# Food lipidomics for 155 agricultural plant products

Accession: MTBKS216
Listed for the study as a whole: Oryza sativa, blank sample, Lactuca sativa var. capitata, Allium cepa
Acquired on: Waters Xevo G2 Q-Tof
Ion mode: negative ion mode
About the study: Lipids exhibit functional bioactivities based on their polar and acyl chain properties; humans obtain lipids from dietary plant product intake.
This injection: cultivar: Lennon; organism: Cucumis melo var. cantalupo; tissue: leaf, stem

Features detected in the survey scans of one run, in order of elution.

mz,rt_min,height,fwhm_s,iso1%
319.2226,9.35,2.2e2,1,-
243.8985,9.35,2.2e2,2,-
136.0491,9.36,3.9e2,1,-
320.7183,9.36,3.6e2,3,-
757.4342,9.36,2.3e2,3,-
121.0424,9.36,1.9e2,1,-
695.4656,9.36,6.4e2,9,70
672.4802,9.36,4.4e2,3,-
123.0555,9.37,2.8e2,4,-
670.4598,9.37,5.9e2,3,-
187.9399,9.37,3.3e2,1,-
221.8420,9.37,3.1e2,6,-
800.5412,9.37,2.2e2,2,-
130.0437,9.37,2.5e2,4,-
219.8443,9.39,5.6e2,5,-
939.5463,9.39,3.0e2,4,-
257.8198,9.39,2.6e2,2,-
199.8069,9.40,4.8e2,4,-
954.5006,9.40,3.7e2,2,-
148.0521,9.40,4.4e2,2,-
951.5038,9.41,4.4e2,3,-
320.7183,9.41,2.0e2,4,-
319.2240,9.42,2.5e2,2,-
142.8829,9.42,4.3e2,2,-
699.4885,9.42,2.1e2,2,-
121.0413,9.43,2.2e2,3,-
134.0328,9.43,2.0e2,3,-
219.8510,9.44,3.1e2,2,-
123.0570,9.44,2.1e2,2,-
187.9416,9.44,2.0e2,2,-
101.9353,9.44,1.9e2,4,-
299.2000,9.45,6.3e2,2,-
691.4358,9.45,5.7e2,5,71
255.8204,9.45,3.7e2,3,-
698.4894,9.45,2.4e2,2,-
138.0221,9.45,2.4e2,3,-
952.5280,9.45,6.0e2,2,-
159.9766,9.45,2.8e2,6,-
697.4819,9.45,2.3e2,2,-
672.4658,9.46,3.7e2,2,-
